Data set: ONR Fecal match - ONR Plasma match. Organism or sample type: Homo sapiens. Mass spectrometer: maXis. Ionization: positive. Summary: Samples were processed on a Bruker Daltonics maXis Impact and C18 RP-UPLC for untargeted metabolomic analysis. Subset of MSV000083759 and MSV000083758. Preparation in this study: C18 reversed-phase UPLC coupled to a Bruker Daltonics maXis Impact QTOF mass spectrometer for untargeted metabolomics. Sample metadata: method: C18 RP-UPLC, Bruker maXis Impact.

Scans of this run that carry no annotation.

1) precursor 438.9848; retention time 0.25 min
Mass       int [%]
---------------------
80.9473    10
82.9444    4
96.9206    3
135.0045   7
138.9045   3
140.9034   4
150.0138   2
154.9700   6
160.0588   3
162.0511   3
164.9282   9
191.0405   5
196.8661   3
198.8601   5
199.9917   8
200.0425   2
203.0530   4
222.8872   3
255.0327   9
269.0514   3
293.9975   3
323.0216   4
335.0209   2
337.0384   5
381.0221   23
382.0211   6
403.0085   100
404.0106   14
405.0096   2

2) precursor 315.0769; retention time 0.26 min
Mass       int [%]
---------------------
80.9460    1
124.0357   1
132.0640   2
135.0016   1
136.0348   1
137.1040   1
138.0513   1
154.0088   2
154.9678   1
156.0246   1
156.9321   1
160.0587   1
164.9276   1
166.0701   1
182.0404   22
183.0437   1
195.0732   1
211.0643   1
225.0824   1
239.0613   4
256.0635   1
257.0719   16
258.0747   1
271.0842   1
315.0768   100

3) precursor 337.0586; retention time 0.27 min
Mass       int [%]
---------------------
103.9825   3
117.9859   2
132.0016   47
133.0052   3
138.0506   10
145.9808   3
146.0175   33
147.0223   2
160.0331   10
164.0282   4
174.0142   2
175.0439   23
177.0622   2
178.0076   25
182.0405   4
189.0585   6
190.0063   4
191.0726   5
203.0389   4
203.0742   34
204.0225   70
204.0779   2
205.0263   3
217.0527   6
221.0492   10
221.0842   8
233.0474   18
234.0516   2
235.0640   8
247.0632   9
261.0436   13
262.0471   3
279.0538   70
280.0580   6
293.0676   4
337.0583   100

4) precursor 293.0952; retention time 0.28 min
Mass       int [%]
---------------------
74.0589    5
86.0588    12
88.0379    6
102.0536   6
104.0691   3
114.0536   22
132.0639   100
133.0673   6
160.0586   48
161.0617   3

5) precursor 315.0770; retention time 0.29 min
Mass       int [%]
---------------------
110.0193   1
124.0353   1
132.0634   2
137.1033   1
138.0513   1
154.0097   3
156.0259   1
160.0580   1
166.0697   1
181.0908   1
182.0406   21
183.0460   1
211.0640   1
239.0621   4
253.0749   1
256.0646   1
257.0720   17
258.0767   1
271.0860   1
315.0769   100

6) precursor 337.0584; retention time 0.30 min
Mass       int [%]
---------------------
132.0013   50
132.0637   4
133.0048   4
138.0511   13
145.9866   3
146.0182   34
147.0208   4
160.0296   6
164.0286   4
169.0347   6
175.0440   20
177.0563   5
178.0067   17
182.0412   5
189.0600   9
190.0053   5
191.0758   3
203.0736   32
204.0225   62
205.0261   4
213.0463   5
217.0556   10
221.0486   8
221.0883   5
231.0544   8
233.0488   24
235.0620   6
247.0618   12
261.0123   4
261.0430   14
271.0497   6
279.0541   67
280.0597   3
289.0587   16
317.0521   21
337.0586   100

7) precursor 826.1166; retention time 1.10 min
Mass       int [%]
---------------------
175.0334   3
188.0707   51
189.0736   9
205.0982   10
249.0611   9
622.0300   100
623.0325   21

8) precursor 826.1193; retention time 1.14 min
Mass       int [%]
---------------------
188.0722   23
189.0737   5
205.0971   10
249.0602   8
622.0291   100
623.0316   17

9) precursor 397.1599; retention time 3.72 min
Mass       int [%]
---------------------
361.1927   6
395.2225   2
397.1610   100

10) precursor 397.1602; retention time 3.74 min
Mass       int [%]
---------------------
361.1810   8
362.1892   4
397.1605   100

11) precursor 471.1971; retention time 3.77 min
Mass       int [%]
---------------------
156.0764   2
259.1238   1
303.1405   2
353.0921   2
435.2223   10
436.2264   2
471.1973   100

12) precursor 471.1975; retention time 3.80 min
Mass       int [%]
---------------------
127.0363   1
156.0732   2
285.1299   2
329.0898   2
353.0901   2
435.2232   10
436.2395   2
471.1979   100

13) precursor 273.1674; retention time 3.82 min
Mass       int [%]
---------------------
84.9619    10
93.0699    5
173.0615   8
271.1505   13
273.1683   100

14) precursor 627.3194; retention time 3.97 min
Mass       int [%]
---------------------
569.3130   11
624.0343   38
625.0379   4
627.3199   100

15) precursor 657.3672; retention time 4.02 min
Mass       int [%]
---------------------
655.2838   1
657.3663   100

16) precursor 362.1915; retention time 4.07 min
Mass       int [%]
---------------------
177.1111   12
188.9158   11
362.1910   100

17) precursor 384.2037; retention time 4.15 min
Mass       int [%]
---------------------
383.1762   14
384.2049   100

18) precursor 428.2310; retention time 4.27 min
Mass       int [%]
---------------------
425.2273   5
425.7283   4
428.2297   100

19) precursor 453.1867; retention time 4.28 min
Mass       int [%]
---------------------
288.1940   2
417.2101   5
436.2610   4
453.1868   100

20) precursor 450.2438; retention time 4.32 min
Mass       int [%]
---------------------
89.0583    4
133.0856   3
144.0762   3
147.0469   3
174.0782   3
194.9436   3
199.0955   3
447.2357   9
447.7379   3
450.2428   100

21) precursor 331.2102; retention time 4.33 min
Mass       int [%]
---------------------
109.1023   2
191.0768   2
210.0903   3
212.0992   2
213.1035   3
227.0782   5
227.1181   14
238.0879   3
239.0845   2
240.0875   8
255.1132   48
256.1148   3
266.0780   4
268.0819   4
283.1107   5
301.1193   3
329.1927   8
331.2092   100

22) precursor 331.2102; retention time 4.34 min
Mass       int [%]
---------------------
111.0821   3
161.1186   3
163.0870   3
182.0950   4
186.9240   3
199.1268   5
210.0927   4
211.0952   4
212.0955   5
227.0826   7
227.1181   21
228.0849   4
228.1149   3
238.0866   4
239.0890   3
240.0887   14
241.0963   4
242.1010   3
255.1134   62
256.1164   8
283.1086   3
301.1200   3
329.1939   9
331.2101   100

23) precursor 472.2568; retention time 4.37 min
Mass       int [%]
---------------------
251.0830   4
469.2398   4
469.7491   3
472.2557   100

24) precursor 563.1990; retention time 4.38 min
Mass       int [%]
---------------------
345.1897   3
491.2426   3
527.2250   11
529.2325   3
563.1996   100

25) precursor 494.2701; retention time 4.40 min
Mass       int [%]
---------------------
89.0593    2
175.0174   1
177.1119   1
190.1237   1
220.9361   1
233.0746   1
240.1160   1
320.1325   2
332.2220   1
345.0758   1
379.1316   1
455.1806   1
491.1620   5
491.2619   2
491.7653   3
492.1606   4
492.2973   4
494.2703   100

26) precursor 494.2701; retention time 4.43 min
Mass       int [%]
---------------------
89.0600    5
190.0871   5
271.1106   5
332.2255   5
355.0440   6
385.0520   5
455.1858   7
491.1602   100
492.1638   37
492.2910   9
494.2702   37

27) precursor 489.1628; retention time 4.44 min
Mass       int [%]
---------------------
89.0631    2
355.0493   4
367.0362   3
453.1854   8
455.1869   3
489.1645   100

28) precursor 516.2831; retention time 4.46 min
Mass       int [%]
---------------------
144.0742   3
177.1134   3
385.0495   3
513.2492   3
514.2306   3
514.2672   3
516.2841   100

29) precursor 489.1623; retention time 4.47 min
Mass       int [%]
---------------------
453.1871   6
455.1836   4
486.2399   4
487.2574   3
489.1629   100

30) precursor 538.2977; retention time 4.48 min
Mass       int [%]
---------------------
135.0778   2
144.0757   2
173.0944   3
177.0325   1
209.1164   6
210.1197   2
336.8915   1
535.2870   2
536.2322   1
538.2953   100

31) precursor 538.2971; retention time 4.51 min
Mass       int [%]
---------------------
133.0869   3
173.0947   3
209.1075   3
535.7896   4
536.2766   4
538.2967   100

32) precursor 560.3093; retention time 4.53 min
Mass       int [%]
---------------------
199.0183   2
278.1085   2
387.2130   8
388.2141   2
557.3026   3
560.3098   100

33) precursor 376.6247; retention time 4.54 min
Mass       int [%]
---------------------
120.0115   21
125.0046   7
136.0764   6
151.9800   7
152.9927   6
156.9759   6
209.1091   6
211.0884   8
213.1016   6
217.1019   6
219.0779   7
219.0989   7
225.1008   6
226.0924   7
230.0960   7
236.0966   6
237.1038   7
239.1111   10
241.0890   10
253.1307   9
254.0976   9
255.1139   6
261.1111   7
262.1200   5
264.0881   12
269.1276   8
275.1088   6
284.1139   6
285.1266   6
293.0870   5
297.1237   100
298.1284   15
299.1017   9
299.1426   7
312.9161   7
329.1039   5

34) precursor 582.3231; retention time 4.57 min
Mass       int [%]
---------------------
89.0584    1
133.0843   2
177.1113   1
579.3132   1
582.3214   100

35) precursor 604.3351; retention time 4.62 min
Mass       int [%]
---------------------
89.0579    6
177.1163   5
299.1389   17
601.3328   6
604.3322   100

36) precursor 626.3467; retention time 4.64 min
Mass       int [%]
---------------------
309.9497   2
413.9763   3
414.9726   2
416.9807   3
477.9889   4
478.9973   5
540.0006   2
541.0065   15
559.0195   2
622.0299   8
623.0311   100
624.0341   26
626.3490   52

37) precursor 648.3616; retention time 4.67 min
Mass       int [%]
---------------------
144.0771   4
644.8310   4
648.3589   100

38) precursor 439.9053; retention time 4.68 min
Mass       int [%]
---------------------
140.0675   6
274.2159   100
275.2203   20
276.2247   5
292.2265   9
420.2694   14
421.2869   5
438.2417   6
438.2863   84

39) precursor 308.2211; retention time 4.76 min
Mass       int [%]
---------------------
84.9604    2
122.0601   2
123.0668   2
136.0755   6
178.1231   2
179.1314   11
180.1350   2
192.1388   7
206.1574   2
221.1431   2
248.2045   2
262.2189   13
263.2193   3
272.1947   2
290.2128   75
291.2144   13
308.2230   100

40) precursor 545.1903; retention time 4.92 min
Mass       int [%]
---------------------
87.0440    4
369.1720   5
509.2100   9
511.2097   5
543.2815   4
543.3210   4
545.1882   100
